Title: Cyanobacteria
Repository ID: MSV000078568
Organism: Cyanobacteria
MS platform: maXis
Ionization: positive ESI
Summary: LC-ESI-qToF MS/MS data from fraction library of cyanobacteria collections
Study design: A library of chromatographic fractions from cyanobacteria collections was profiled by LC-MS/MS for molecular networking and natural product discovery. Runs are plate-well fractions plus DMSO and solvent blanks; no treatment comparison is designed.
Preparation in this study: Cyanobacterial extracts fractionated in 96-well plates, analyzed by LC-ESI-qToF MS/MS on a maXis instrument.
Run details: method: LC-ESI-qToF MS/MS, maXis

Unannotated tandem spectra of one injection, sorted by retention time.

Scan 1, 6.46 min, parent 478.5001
#mass/charge	INTENSITY (%)
155.114	83
168.065	86
207.178	88
211.072	80
283.204	81
333.143	100
334.121	83
337.239	88
340.178	93
389.158	81
450.227	90
450.276	80
463.370	85
463.566	85

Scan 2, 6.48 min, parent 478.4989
#mass/charge	INTENSITY (%)
123.113	29
132.107	32
189.130	29
200.998	29
236.191	29
327.209	29
335.187	38
344.696	33
383.962	29
399.148	30
434.259	100
449.285	50
450.275	62
475.326	46

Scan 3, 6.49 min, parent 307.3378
#mass/charge	INTENSITY (%)
105.070	11
160.972	12
161.109	13
177.121	12
180.071	12
183.999	13
189.160	15
196.033	13
235.167	17
251.098	12
259.290	12
263.029	16
305.155	26
305.243	100

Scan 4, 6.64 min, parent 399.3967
#mass/charge	INTENSITY (%)
161.133	41
162.972	39
177.086	43
187.107	41
209.123	39
219.007	47
253.151	39
265.123	40
267.068	41
331.218	51
341.209	100
371.206	49
383.172	62
397.230	91

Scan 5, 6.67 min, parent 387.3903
#mass/charge	INTENSITY (%)
91.055	32
121.027	32
166.086	29
197.143	35
245.110	29
257.114	30
264.188	30
296.150	32
315.169	54
328.153	29
367.172	36
385.192	42
385.237	100
385.294	75

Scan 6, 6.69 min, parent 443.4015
#mass/charge	INTENSITY (%)
145.104	60
217.159	62
312.255	63
323.195	99
324.203	64
376.689	68
383.214	72
384.244	100
407.335	62
415.211	78
419.183	63
441.210	71
441.288	92
441.328	70

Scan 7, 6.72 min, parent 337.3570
#mass/charge	INTENSITY (%)
123.078	8
143.143	9
149.094	11
161.145	9
177.121	18
179.841	8
196.172	10
207.097	100
208.100	16
235.128	16
277.224	8
319.227	9
324.759	9
335.269	13

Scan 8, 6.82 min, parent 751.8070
#mass/charge	INTENSITY (%)
243.081	31
257.092	31
323.218	36
362.152	29
363.250	38
385.222	31
426.291	32
452.317	37
469.277	100
470.278	33
495.293	55
496.288	29
497.312	31
523.321	65

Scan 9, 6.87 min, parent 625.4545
#mass/charge	INTENSITY (%)
107.970	8
151.068	7
193.112	8
201.977	8
209.113	9
221.115	75
222.121	12
233.190	7
257.076	8
294.166	7
323.219	100
324.222	34
483.394	7
527.229	10

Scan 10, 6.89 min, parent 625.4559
#mass/charge	INTENSITY (%)
149.021	19
221.114	42
222.118	24
305.211	18
323.218	100
324.220	44
327.230	12
355.177	12
420.311	11
441.150	16
459.156	20
459.213	18
527.226	13
551.908	12

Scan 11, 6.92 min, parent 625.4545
#mass/charge	INTENSITY (%)
176.118	34
201.208	35
221.113	95
263.124	35
270.317	54
305.200	35
323.219	100
324.232	40
324.890	33
349.867	32
377.229	34
470.047	33
512.271	37
529.560	38

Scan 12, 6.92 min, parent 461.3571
#mass/charge	INTENSITY (%)
135.026	7
174.099	6
236.095	6
315.158	6
355.390	6
356.117	100
357.121	20
358.117	16
391.117	6
395.224	7
413.169	8
437.182	7
458.121	8
459.238	8

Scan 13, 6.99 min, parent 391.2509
#mass/charge	INTENSITY (%)
111.080	25
153.051	36
186.065	28
201.168	24
207.147	28
297.101	29
323.222	28
349.177	31
354.160	25
371.248	45
371.752	33
388.252	35
388.284	27
389.262	100

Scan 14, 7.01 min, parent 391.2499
#mass/charge	INTENSITY (%)
91.053	37
153.055	72
220.104	37
238.089	42
289.207	41
301.860	39
324.219	60
345.201	46
371.242	41
375.248	48
387.242	45
388.257	37
389.226	100
389.269	83

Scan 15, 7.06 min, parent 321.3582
#mass/charge	INTENSITY (%)
149.091	23
156.093	12
161.097	11
193.085	32
194.089	11
209.114	15
221.113	100
249.142	18
266.102	12
277.181	15
283.155	12
305.204	12
305.244	12
319.222	16

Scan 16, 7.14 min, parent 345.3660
#mass/charge	INTENSITY (%)
109.101	72
119.086	78
179.073	70
197.872	87
204.021	80
213.101	83
289.204	77
305.240	74
309.161	70
312.307	80
320.130	72
323.704	71
324.116	75
329.244	100

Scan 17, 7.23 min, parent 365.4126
#mass/charge	INTENSITY (%)
107.086	60
111.043	54
143.088	53
163.114	50
178.091	53
199.131	55
199.153	56
233.096	52
240.154	57
263.166	100
303.279	54
328.173	64
344.166	65
363.252	75

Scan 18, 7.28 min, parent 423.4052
#mass/charge	INTENSITY (%)
67.879	9
109.101	10
159.118	13
178.051	9
181.101	9
277.075	10
283.192	11
286.197	9
349.177	100
350.180	28
368.751	9
369.038	11
404.304	9
421.261	16

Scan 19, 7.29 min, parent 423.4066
#mass/charge	INTENSITY (%)
134.110	14
151.849	8
159.118	12
167.108	8
253.191	9
283.242	7
288.922	11
349.177	100
349.247	9
350.181	31
365.284	8
384.254	9
421.225	12
421.301	10

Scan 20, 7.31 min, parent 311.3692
#mass/charge	INTENSITY (%)
109.100	44
139.148	45
141.093	45
173.134	45
224.829	48
228.108	100
239.880	45
248.910	46
275.200	81
290.201	48
291.165	46
291.267	57
294.064	54
309.280	51

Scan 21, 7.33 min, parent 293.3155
#mass/charge	INTENSITY (%)
158.963	86
160.134	100
165.130	31
208.146	33
237.145	30
246.068	31
251.091	33
261.208	32
273.218	40
277.128	36
277.263	30
291.151	59
291.228	30
291.263	29

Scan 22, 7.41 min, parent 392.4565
#mass/charge	INTENSITY (%)
137.079	27
164.107	23
213.165	25
221.175	100
236.163	94
250.178	40
262.176	24
264.198	26
303.120	29
303.186	38
309.984	24
374.300	54
375.301	26
390.333	26

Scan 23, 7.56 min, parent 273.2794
#mass/charge	INTENSITY (%)
97.060	14
111.118	13
157.179	13
175.101	13
188.175	15
202.195	14
212.207	38
229.213	13
230.218	100
231.218	41
247.234	16
248.227	40
249.234	22
253.195	13

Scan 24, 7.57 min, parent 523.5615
#mass/charge	INTENSITY (%)
88.007	8
243.121	9
248.895	8
273.178	100
273.279	10
274.182	13
274.210	9
308.228	8
384.265	12
384.753	10
477.236	9
483.349	8
491.363	8
518.404	12

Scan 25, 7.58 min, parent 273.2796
#mass/charge	INTENSITY (%)
95.098	15
98.017	14
103.074	23
109.101	19
110.106	13
137.132	13
143.102	11
211.207	12
212.211	30
229.215	48
230.218	100
231.221	19
248.229	15
271.322	11

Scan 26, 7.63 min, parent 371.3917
#mass/charge	INTENSITY (%)
65.935	21
147.013	20
159.970	30
164.080	27
204.107	24
205.085	100
206.089	28
216.145	31
245.114	36
255.167	42
273.178	78
285.159	21
369.240	24
369.290	29

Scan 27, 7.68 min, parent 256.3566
#mass/charge	INTENSITY (%)
137.055	64
144.135	48
156.078	53
170.006	53
187.076	73
188.984	59
190.134	49
215.174	52
233.053	100

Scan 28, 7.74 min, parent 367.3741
#mass/charge	INTENSITY (%)
141.962	76
147.114	69
155.112	94
156.141	87
159.115	77
161.127	90
187.144	77
219.062	81
222.020	69
245.085	74
273.219	100
278.128	100
331.260	81
341.179	73

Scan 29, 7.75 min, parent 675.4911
#mass/charge	INTENSITY (%)
103.050	94
127.847	78
153.094	77
199.069	78
203.098	100
209.088	80
257.079	91
281.233	78
393.303	83
491.238	75
560.231	86
577.281	97
607.178	85
657.341	100

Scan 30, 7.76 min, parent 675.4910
#mass/charge	INTENSITY (%)
147.107	57
201.168	54
261.998	63
273.208	71
283.218	61
288.929	64
368.242	75
403.055	55
411.306	57
607.103	56
607.186	100
639.278	55
654.960	55
673.431	74

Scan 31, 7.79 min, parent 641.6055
#mass/charge	INTENSITY (%)
135.857	37
191.142	28
204.146	28
495.238	36
506.853	29
543.330	47
559.341	30
565.398	30
605.386	38
623.359	72
624.359	100
625.356	73
626.351	35
639.288	34

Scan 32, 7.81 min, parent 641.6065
#mass/charge	INTENSITY (%)
163.989	24
332.683	24
341.167	27
395.259	26
493.346	29
529.323	27
556.307	34
565.322	54
605.388	33
623.353	100
624.366	38
625.360	56
626.362	29
639.280	46

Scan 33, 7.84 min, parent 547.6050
#mass/charge	INTENSITY (%)
293.176	84
294.182	26
295.183	8
297.171	11
309.307	8
311.188	100
311.269	8
312.191	25
313.192	15
314.203	9
315.187	8
329.200	48
387.124	7
545.370	10

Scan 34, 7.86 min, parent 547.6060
#mass/charge	INTENSITY (%)
135.116	5
145.122	6
225.911	5
235.095	6
293.176	100
294.182	14
311.189	92
312.192	9
313.188	6
329.197	27
330.201	8
481.284	5
545.259	6
545.362	15

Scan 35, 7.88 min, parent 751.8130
#mass/charge	INTENSITY (%)
203.052	22
217.122	19
285.239	30
393.989	18
427.240	46
469.275	100
470.280	32
480.277	21
495.296	28
496.285	23
497.308	30
498.316	20
523.322	40
524.331	30

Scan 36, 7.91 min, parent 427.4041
#mass/charge	INTENSITY (%)
109.103	39
140.148	44
187.141	43
209.084	31
224.180	37
264.163	33
268.202	39
278.074	37
301.138	34
311.181	37
351.244	100
358.380	46
371.743	48
379.235	34

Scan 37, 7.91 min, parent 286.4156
#mass/charge	INTENSITY (%)
108.110	64
109.097	64
123.117	74
145.108	64
149.131	84
155.084	100
163.151	80
165.017	64
189.160	69
204.071	64
221.939	67
236.219	67
245.146	77
284.300	77

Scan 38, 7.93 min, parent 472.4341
#mass/charge	INTENSITY (%)
176.108	63
199.127	64
224.913	67
249.131	65
275.092	54
335.296	54
346.657	57
397.186	56
416.685	56
420.288	63
429.149	57
431.188	67
436.282	100
470.291	89

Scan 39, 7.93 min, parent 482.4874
#mass/charge	INTENSITY (%)
86.077	78
119.084	65
161.126	73
211.092	100
223.097	68
237.122	100
249.150	81
255.227	81
286.165	80
308.142	77
334.184	85
343.191	80
402.263	66
440.314	69

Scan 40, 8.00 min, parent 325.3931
#mass/charge	INTENSITY (%)
123.112	87
161.101	88
167.175	85
185.117	98
191.091	84
223.104	82
247.947	80
277.141	92
277.224	82
285.915	100
299.187	85
299.676	82
303.183	98
314.156	77

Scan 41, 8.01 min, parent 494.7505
#mass/charge	INTENSITY (%)
164.919	40
175.072	48
196.102	40
200.152	47
226.953	100
245.114	41
270.117	40
281.180	69
288.924	65
288.975	59
384.260	41
385.279	44
436.217	51
492.332	45

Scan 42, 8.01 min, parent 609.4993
#mass/charge	INTENSITY (%)
308.077	57
314.841	50
331.839	55
463.208	54
475.220	59
478.213	52
504.255	84
515.251	89
532.238	63
548.253	64
550.254	97
559.232	58
563.251	73
591.261	100

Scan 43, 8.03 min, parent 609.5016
#mass/charge	INTENSITY (%)
475.212	24
503.242	32
504.225	39
515.237	25
516.238	28
517.237	28
531.238	35
549.244	35
550.254	100
551.256	26
559.237	33
560.229	39
577.237	35
591.264	29

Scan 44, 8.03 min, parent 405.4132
#mass/charge	INTENSITY (%)
93.089	16
123.895	17
153.105	23
205.097	17
247.111	17
267.129	18
321.215	20
329.663	17
360.015	17
361.281	18
384.252	100
384.754	74
393.256	21
400.925	18

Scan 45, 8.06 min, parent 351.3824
#mass/charge	INTENSITY (%)
177.125	11
182.086	7
205.197	7
221.114	17
249.153	7
261.220	7
265.084	7
279.231	8
287.194	9
287.856	8
305.213	7
333.274	7
348.985	14
349.209	100

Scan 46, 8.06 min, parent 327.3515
#mass/charge	INTENSITY (%)
137.060	37
145.097	38
149.045	43
157.095	36
158.039	58
161.093	37
211.073	48
215.178	43
241.965	34
253.084	35
263.099	43
287.194	57
287.311	39
325.275	100

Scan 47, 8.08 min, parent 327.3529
#mass/charge	INTENSITY (%)
99.078	65
104.997	67
129.879	62
154.079	74
158.034	58
181.009	59
183.135	59
283.879	65
293.225	82
299.163	59
321.146	67
321.217	74
325.217	62
325.271	100

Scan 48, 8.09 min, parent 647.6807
#mass/charge	INTENSITY (%)
123.028	9
153.029	8
236.095	8
240.068	9
280.120	8
343.194	100
344.198	16
361.206	12
365.202	8
383.192	8
434.216	14
483.261	9
519.321	8
645.398	19

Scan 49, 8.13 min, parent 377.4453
#mass/charge	INTENSITY (%)
205.950	28
229.067	31
254.142	37
256.941	30
276.273	36
293.177	49
299.191	40
311.186	100
318.171	39
333.159	31
337.301	30
344.716	30
372.885	29
375.246	42

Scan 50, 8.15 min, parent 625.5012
#mass/charge	INTENSITY (%)
135.057	77
195.153	78
288.920	82
343.191	67
345.216	90
424.900	100
452.213	66
476.255	77
521.255	80
524.238	68
539.252	74
540.851	77
565.251	99
566.241	94

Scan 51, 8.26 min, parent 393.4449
#mass/charge	INTENSITY (%)
90.056	23
114.052	22
149.093	100
177.124	70
218.080	22
222.156	29
250.188	100
279.193	31
291.189	84
325.207	31
350.202	24
375.284	47
380.264	23
391.323	33

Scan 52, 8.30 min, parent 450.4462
#mass/charge	INTENSITY (%)
58.011	5
145.063	11
150.057	5
176.107	6
181.231	5
212.079	9
214.078	6
221.185	5
226.946	7
267.126	5
409.690	5
418.249	100
419.250	37
420.248	27

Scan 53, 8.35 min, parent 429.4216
#mass/charge	INTENSITY (%)
107.071	17
164.995	25
226.950	100
227.948	17
268.164	18
278.016	17
287.204	16
317.208	18
363.774	18
371.745	18
380.245	20
393.347	19
398.458	20
427.301	43

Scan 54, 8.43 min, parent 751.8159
#mass/charge	INTENSITY (%)
119.044	25
161.101	28
243.077	38
285.237	31
339.187	29
339.287	27
447.314	27
469.275	100
497.298	50
511.121	33
523.325	65
711.384	30
749.444	31
749.842	28

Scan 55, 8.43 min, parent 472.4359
#mass/charge	INTENSITY (%)
145.059	69
176.108	66
233.130	68
238.087	88
243.155	78
260.074	81
292.126	90
305.895	81
317.098	86
336.166	81
405.184	71
436.281	75
470.280	100
470.875	81

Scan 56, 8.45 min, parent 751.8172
#mass/charge	INTENSITY (%)
109.067	38
270.988	37
314.278	37
421.172	38
450.365	38
469.273	95
470.274	95
501.347	45
523.326	66
559.426	39
575.487	52
748.452	51
749.021	39
749.504	100

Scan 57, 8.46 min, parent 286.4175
#mass/charge	INTENSITY (%)
143.091	49
147.120	62
188.028	53
191.124	49
220.925	48
243.230	100
261.242	60
263.748	55
266.135	59
267.204	53
268.295	72
276.128	57
284.293	73
284.324	86

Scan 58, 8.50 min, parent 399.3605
#mass/charge	INTENSITY (%)
151.063	44
171.132	45
191.118	45
197.976	51
200.155	47
249.092	50
255.213	47
301.142	59
340.981	47
349.745	45
362.235	48
377.755	47
397.261	100
397.756	68

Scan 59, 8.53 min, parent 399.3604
#mass/charge	INTENSITY (%)
107.050	86
137.081	84
149.026	95
236.150	72
244.074	86
267.100	77
267.159	88
292.163	81
321.207	79
359.777	100
364.352	72
381.312	74
397.260	82
397.752	79

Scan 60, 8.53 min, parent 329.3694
#mass/charge	INTENSITY (%)
103.052	35
105.069	100
122.096	46
123.114	40
211.201	43
231.168	34
246.890	40
247.162	36
263.913	40
287.306	38
296.214	33
314.280	41
326.341	35
327.229	49

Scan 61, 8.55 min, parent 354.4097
#mass/charge	INTENSITY (%)
156.141	54
165.054	49
174.136	44
192.778	52
195.139	42
288.921	56
295.273	60
305.175	50
331.299	79
335.290	100
338.341	42
339.234	50
349.715	54
350.899	43

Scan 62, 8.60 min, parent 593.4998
#mass/charge	INTENSITY (%)
285.243	16
313.271	21
431.189	14
447.218	24
460.228	21
461.231	22
462.235	15
505.225	29
533.253	100
534.261	33
564.232	18
574.520	14
576.503	16
591.253	21

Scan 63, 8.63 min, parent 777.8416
#mass/charge	INTENSITY (%)
139.024	49
203.059	39
243.084	39
285.242	49
286.235	43
294.067	42
379.186	39
469.280	100
495.287	54
523.319	82
659.352	41
731.882	56
745.440	41
775.530	55

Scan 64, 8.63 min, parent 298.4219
#mass/charge	INTENSITY (%)
116.103	37
122.103	34
149.167	38
184.141	31
208.905	35
213.861	36
228.230	100
229.229	34
242.244	36
257.249	77
258.249	34
270.274	30
273.114	31
282.283	32

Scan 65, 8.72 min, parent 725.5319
#mass/charge	INTENSITY (%)
159.114	63
164.916	63
167.067	75
209.121	69
313.269	100
314.278	73
317.218	64
408.929	65
425.121	64
427.118	67
497.303	96
549.477	64
721.408	75
723.528	74

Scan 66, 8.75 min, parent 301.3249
#mass/charge	INTENSITY (%)
94.078	10
103.103	11
117.087	9
151.144	10
164.156	10
202.181	9
239.231	23
240.238	42
257.246	29
258.249	100
259.253	31
260.252	9
275.252	12
299.318	18

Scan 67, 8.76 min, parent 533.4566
#mass/charge	INTENSITY (%)
276.230	12
279.224	10
461.233	9
471.249	10
475.207	12
477.263	9
487.237	20
500.215	24
501.234	18
505.254	19
515.244	100
516.245	44
517.255	10
518.231	9

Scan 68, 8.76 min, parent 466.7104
#mass/charge	INTENSITY (%)
129.057	62
179.070	73
199.148	92
209.072	67
214.085	69
215.140	67
249.976	78
267.172	100
303.730	72
351.201	83
363.250	70
383.091	75
413.352	86
424.379	78

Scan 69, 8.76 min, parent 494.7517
#mass/charge	INTENSITY (%)
113.093	89
121.065	95
151.044	100
151.115	86
165.090	86
185.136	75
223.078	88
263.232	81
299.170	81
303.172	79
305.199	84
428.212	77
449.313	97
492.168	79

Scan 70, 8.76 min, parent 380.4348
#mass/charge	INTENSITY (%)
96.976	28
149.135	30
201.088	24
216.101	24
219.131	32
254.123	25
295.194	75
296.197	30
313.206	70
314.215	25
331.214	100
332.214	25
363.327	25
378.341	31

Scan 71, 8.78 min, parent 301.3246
#mass/charge	INTENSITY (%)
66.074	7
109.098	7
132.111	9
134.062	8
138.131	8
196.944	9
221.224	8
228.232	7
239.239	8
240.240	33
257.247	25
258.249	100
276.262	28
299.308	12

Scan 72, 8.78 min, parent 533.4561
#mass/charge	INTENSITY (%)
406.290	8
456.225	8
486.210	10
487.247	8
488.253	11
500.221	18
501.225	15
505.258	11
506.260	18
515.243	100
516.242	35
517.249	14
519.236	10
531.383	8

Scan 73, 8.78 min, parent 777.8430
#mass/charge	INTENSITY (%)
185.040	34
239.238	23
311.257	22
313.268	21
337.280	26
469.277	34
470.290	28
495.295	50
497.302	100
523.332	27
549.335	32
559.353	21
763.459	20
775.524	26

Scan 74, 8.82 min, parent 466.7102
#mass/charge	INTENSITY (%)
162.128	56
182.095	66
191.100	61
285.172	58
339.187	57
371.232	74
395.320	57
401.217	60
424.175	64
432.266	57
453.085	62
463.303	100
463.783	57
464.156	77

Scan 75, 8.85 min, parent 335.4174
#mass/charge	INTENSITY (%)
137.132	33
168.051	35
235.132	38
257.246	34
291.718	34
294.230	83
294.729	52
295.192	74
303.233	74
313.207	100
314.207	37
331.214	98
333.146	31
333.334	36

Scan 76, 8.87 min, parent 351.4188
#mass/charge	INTENSITY (%)
109.105	17
181.134	19
190.130	17
293.289	21
302.255	32
303.263	100
305.268	36
313.205	37
331.216	34
332.217	17
332.278	19
333.214	22
334.283	18
349.237	19

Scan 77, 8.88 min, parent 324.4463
#mass/charge	INTENSITY (%)
111.090	85
121.096	69
220.169	80
226.213	75
247.081	100
249.143	95
322.196	69

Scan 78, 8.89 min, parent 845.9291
#mass/charge	INTENSITY (%)
129.929	22
313.198	29
371.163	23
375.253	23
427.213	22
437.145	22
603.216	22
629.796	24
777.544	100
778.548	78
779.558	23
780.561	24
813.683	23
842.492	21

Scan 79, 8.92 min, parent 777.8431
#mass/charge	INTENSITY (%)
243.085	22
313.275	41
413.214	18
469.274	19
497.307	100
498.309	26
499.313	19
521.312	38
522.309	28
523.308	25
523.341	16
774.388	19
775.445	18
775.532	28

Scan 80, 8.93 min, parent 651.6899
#mass/charge	INTENSITY (%)
142.001	77
147.043	57
211.061	56
291.195	82
301.211	85
311.148	86
325.199	59
371.174	61
373.278	55
476.353	100
535.276	91
544.370	55
648.436	97
649.428	87

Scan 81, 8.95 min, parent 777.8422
#mass/charge	INTENSITY (%)
173.155	13
185.127	9
313.272	20
387.192	10
469.270	15
470.283	11
497.309	100
498.312	21
499.325	15
521.306	39
522.310	12
715.365	11
775.488	11
775.543	14

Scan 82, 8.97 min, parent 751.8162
#mass/charge	INTENSITY (%)
285.241	23
311.253	19
313.272	100
337.275	68
338.281	22
495.291	31
496.299	20
497.308	19
523.349	25
575.506	67
709.393	20
748.434	33
749.454	22
749.523	39

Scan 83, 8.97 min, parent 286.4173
#mass/charge	INTENSITY (%)
71.899	19
102.090	15
104.045	20
111.073	15
135.117	18
160.137	16
164.000	17
193.190	17
200.194	17
220.931	35
248.245	18
266.275	15
266.717	21
284.294	100

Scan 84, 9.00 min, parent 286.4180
#mass/charge	INTENSITY (%)
68.102	11
139.075	13
164.077	10
180.971	14
185.169	11
220.925	14
229.219	10
231.050	11
247.250	10
248.245	20
283.069	12
284.044	10
284.137	10
284.292	100

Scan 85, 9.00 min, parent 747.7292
#mass/charge	INTENSITY (%)
66.915	30
231.771	31
306.166	31
447.291	38
469.273	100
495.294	32
499.315	30
523.315	43
524.341	33
532.787	34
614.515	31
709.388	50
710.375	38
745.451	38

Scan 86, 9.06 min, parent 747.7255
#mass/charge	INTENSITY (%)
226.947	66
284.058	66
285.235	94
385.116	67
386.241	80
414.202	84
416.242	71
469.281	100
470.278	70
497.307	75
498.322	71
523.329	80
744.361	68
745.411	82

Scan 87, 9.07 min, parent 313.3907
#mass/charge	INTENSITY (%)
95.081	60
109.099	55
117.897	51
121.033	63
121.862	64
209.104	59
235.137	54
237.106	51
269.879	55
271.267	59
276.195	56
311.139	54
311.257	97
311.311	100

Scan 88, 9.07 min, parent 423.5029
#mass/charge	INTENSITY (%)
149.136	63
157.103	70
187.147	79
196.103	80
201.159	71
202.998	74
220.941	75
288.926	63
295.197	86
314.207	68
379.712	72
390.249	66
397.258	100
421.026	70

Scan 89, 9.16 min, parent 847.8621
#mass/charge	INTENSITY (%)
309.186	8
497.307	25
521.304	11
522.306	11
523.306	9
607.260	9
728.088	9
777.549	100
778.552	59
779.548	21
780.560	8
799.540	8
828.628	9
845.608	44

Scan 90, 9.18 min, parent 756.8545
#mass/charge	INTENSITY (%)
95.081	9
175.147	7
239.238	12
313.272	100
314.274	24
337.272	55
338.273	8
371.252	7
425.286	7
575.507	33
576.507	12
577.498	11
719.545	9
753.531	12

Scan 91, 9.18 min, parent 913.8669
#mass/charge	INTENSITY (%)
161.015	8
459.298	9
518.347	13
592.832	8
705.352	10
777.543	100
778.553	41
779.561	17
780.549	11
782.420	8
909.326	13
910.334	23
911.347	17
911.577	10
